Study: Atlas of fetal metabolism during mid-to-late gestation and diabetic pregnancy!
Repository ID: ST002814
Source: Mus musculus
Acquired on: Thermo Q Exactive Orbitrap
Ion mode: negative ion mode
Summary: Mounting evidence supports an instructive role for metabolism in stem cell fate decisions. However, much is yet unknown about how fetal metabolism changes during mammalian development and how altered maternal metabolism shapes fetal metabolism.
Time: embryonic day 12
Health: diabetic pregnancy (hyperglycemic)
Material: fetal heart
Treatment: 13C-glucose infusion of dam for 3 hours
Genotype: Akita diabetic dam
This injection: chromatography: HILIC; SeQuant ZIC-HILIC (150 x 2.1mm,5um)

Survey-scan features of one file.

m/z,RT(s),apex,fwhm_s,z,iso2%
262.1442,881,7.3e3,41,-,-
330.0386,881,7.2e3,110,-,-
185.0441,881,7.0e3,37,-,-
217.8810,884,1.0e4,17,-,-
398.8233,888,1.2e5,24,-,-
420.8054,888,3.2e4,24,-,-
209.8921,888,2.9e4,24,-,-
198.9077,888,1.9e4,24,-,-
442.7871,888,1.2e4,27,-,-
420.7925,888,1.1e4,21,-,-
123.9007,891,1.0e4,293,-,-
182.8974,895,3.3e4,45,-,-
183.0272,895,2.7e4,28,-,-
182.9979,895,2.5e4,41,-,-
258.8910,895,1.5e4,290,-,-
312.9132,895,9.2e3,174,-,-
114.9349,895,8.7e3,138,-,-
233.1022,898,7.0e3,154,-,-
182.9597,902,1.7e5,51,-,-
184.9260,902,8.2e3,65,-,-
184.9894,905,2.4e4,55,-,-
106.9423,909,2.7e4,239,-,-
182.9796,909,2.5e4,35,-,-
182.9428,909,1.7e4,55,-,-
132.9829,909,1.4e4,293,-,-
140.9642,912,1.1e5,323,1,-
258.0038,912,2.2e4,24,-,-
158.9747,912,2.2e4,326,-,-
136.9482,912,1.9e4,293,-,-
172.9161,912,1.6e4,293,-,-
344.8522,912,7.4e3,38,-,-
166.0313,915,1.3e4,28,-,-
169.1220,915,7.9e3,24,-,-
183.0283,919,4.3e4,55,-,-
371.9645,919,1.4e4,286,-,-
242.9130,919,8.6e3,178,-,-
197.9137,919,7.7e3,14,-,-
148.9605,922,2.4e4,289,-,-
175.9319,922,2.2e4,24,-,-
106.0396,922,2.0e4,17,-,-
185.0268,922,1.4e4,120,-,-
156.9475,926,1.7e4,222,-,-
478.7892,926,1.5e4,35,-,-
134.9717,926,1.2e4,436,-,-
207.0493,926,1.0e4,419,-,-
208.0416,926,7.4e3,164,-,-
167.1177,929,7.7e3,113,-,-
184.0968,929,7.2e3,62,-,-
306.0026,929,7.0e3,55,-,-
270.0678,929,6.9e3,103,-,-
312.1713,929,6.9e3,52,-,-
74.9924,933,5.1e4,453,-,-
188.9534,933,1.8e4,277,-,-
406.9013,933,1.3e4,219,-,-
172.9755,933,1.2e4,280,-,-
418.0241,933,8.2e3,134,-,-
184.9317,936,2.8e4,144,-,-
142.9618,936,1.7e4,309,-,-
334.0421,936,1.1e4,259,-,-
99.9702,936,8.1e3,406,-,-
77.0131,940,8.5e3,116,-,-
145.0856,943,8.7e3,398,-,-
144.1097,943,7.7e3,201,-,-
76.0107,946,8.5e3,184,-,-
184.9423,946,8.2e3,47,-,-
342.8717,946,7.8e3,45,-,-
268.0706,950,3.9e4,283,-,-
76.9899,950,1.0e4,306,-,-
216.9300,950,7.7e3,34,-,-
256.8899,956,1.9e4,270,-,-
166.0290,956,1.4e4,172,-,-
447.9948,956,1.1e4,181,-,-
120.0441,956,9.0e3,419,-,-
356.8666,956,7.9e3,92,-,-
281.1598,956,7.8e3,309,-,-
234.1573,956,7.6e3,209,-,-
150.0006,956,7.3e3,48,-,-
328.9242,960,4.7e4,219,-,-
182.9966,960,2.4e4,58,-,-
190.9178,960,1.6e4,290,-,-
214.9328,960,1.6e4,263,-,-
330.0084,960,1.1e4,273,-,-
296.8998,960,1.1e4,167,-,-
163.0601,960,9.1e3,331,-,-
166.0311,963,1.1e4,41,-,-
251.0393,963,9.0e3,280,-,-
265.1473,963,7.4e3,99,-,-
182.9906,967,7.7e4,249,-,-
103.9188,967,2.8e4,178,-,-
166.0764,967,1.4e4,119,-,-
238.9478,967,1.3e4,283,-,-
163.0752,967,7.8e3,85,-,-
184.9265,967,7.7e3,106,-,-
154.9584,970,4.0e4,226,-,-
176.9409,970,3.2e4,293,-,-
305.9936,970,2.7e4,283,-,-
350.0194,970,9.6e3,276,-,-
176.9970,970,8.8e3,38,-,-
270.0678,973,7.7e3,72,-,-
178.9295,973,6.9e3,85,-,-
250.9470,977,1.1e5,240,-,-
240.0216,977,1.5e4,263,-,-
251.9465,977,1.4e4,198,-,-
268.9197,977,1.0e4,143,-,-
149.0594,977,7.6e3,27,-,-
210.9252,977,7.0e3,44,-,-
116.0784,977,6.9e3,137,-,-
266.0376,980,1.4e4,296,-,-
182.9835,980,1.3e4,54,-,-
112.9978,980,1.1e4,517,-,-
276.9262,980,8.1e3,144,-,-
178.0710,980,7.5e3,92,-,-
156.9418,984,1.9e5,326,-,-
336.8670,984,1.1e4,184,-,-
332.8966,984,9.9e3,126,-,-
168.0572,984,9.5e3,300,-,-
111.0438,984,8.0e3,198,-,-
174.9458,984,7.4e3,21,-,-
216.9148,984,7.2e3,89,-,-
152.9822,987,2.4e4,195,-,-
354.8775,987,1.9e4,205,-,-
232.9488,987,1.3e4,154,-,-
234.9253,987,1.0e4,246,-,-
393.9554,987,7.1e3,27,-,-
278.9219,987,6.9e3,89,-,-
115.0499,990,1.1e4,456,-,-
168.9599,994,4.2e4,195,-,-
320.8900,994,9.5e3,126,-,-
163.0602,994,8.0e3,88,-,-
329.9238,994,7.2e3,154,-,-
182.9597,997,1.4e5,38,-,-
314.8855,997,2.4e4,195,-,-
252.9428,997,1.5e4,195,-,-
274.9181,997,8.6e3,181,-,-
412.9853,997,7.9e3,14,-,-
95.0237,997,7.0e3,71,-,-
123.0550,997,6.8e3,38,-,-
166.0605,1001,1.3e4,225,-,-
366.0464,1001,1.2e4,202,-,-
173.9688,1001,8.2e3,106,-,-
234.9319,1004,1.7e4,205,-,-
322.8614,1004,9.5e3,212,-,-
174.9400,1004,8.9e3,253,-,-
112.0027,1004,7.0e3,31,-,-
284.0480,1008,1.8e4,283,-,-
173.0807,1008,1.3e4,310,-,-
198.9484,1008,1.1e4,191,-,-
156.9384,1008,9.7e3,233,-,-
265.1473,1008,7.2e3,24,-,-
280.9048,1011,2.4e4,286,-,-
192.9746,1011,2.0e4,205,-,-
195.9506,1011,7.2e3,44,-,-
254.9307,1014,1.8e4,167,-,-
248.0793,1014,9.1e3,191,-,-
292.9158,1014,8.6e3,102,-,-
90.9699,1018,1.7e5,545,-,-
254.9185,1018,8.1e4,222,-,-
356.8668,1018,7.4e3,34,-,-
172.9691,1021,1.5e5,232,-,-
182.9301,1021,3.9e4,72,-,-
134.9597,1021,3.8e4,538,-,-
154.9709,1021,3.3e4,144,-,-
288.0697,1021,2.6e4,219,-,-
182.9364,1025,7.9e4,136,-,-
212.9495,1025,1.4e4,198,-,-
296.8817,1025,1.4e4,212,-,-
196.9402,1025,1.2e4,236,-,-
166.0299,1025,1.2e4,71,-,-
388.0285,1025,1.2e4,188,-,-
274.9248,1025,9.4e3,150,-,-
138.9815,1025,9.1e3,167,-,-
169.1220,1025,7.8e3,37,-,-
264.0367,1025,7.3e3,37,-,-
238.8906,1028,1.7e4,31,-,-
118.0076,1028,1.4e4,246,-,-
255.9179,1028,9.1e3,188,-,-
158.9075,1028,8.2e3,20,-,-
72.0077,1028,7.7e3,44,-,-
156.0112,1028,7.3e3,41,-,-
156.9070,1032,2.5e4,34,-,-
376.8594,1032,1.5e4,205,-,-
299.8629,1032,1.2e4,24,-,-
415.9908,1032,1.1e4,277,-,-
75.9932,1032,1.0e4,270,-,-
160.9086,1032,8.8e3,27,-,-
174.9170,1032,6.9e3,24,-,-
194.9513,1035,1.0e5,225,-,-
354.0412,1035,1.7e4,198,-,-
171.1208,1035,7.7e3,31,-,-
176.9347,1038,1.8e4,239,-,-
326.1868,1038,8.4e3,246,-,-
194.9633,1042,2.0e4,150,-,-
342.8716,1042,1.2e4,102,-,-
159.1015,1042,8.8e3,320,-,-
184.9512,1045,1.8e4,61,-,-
231.9143,1045,1.4e4,290,-,-
280.8725,1045,1.2e4,276,-,-
440.0059,1045,1.0e4,283,-,-
167.9431,1045,8.7e3,119,-,-
234.9440,1048,4.5e4,167,-,-
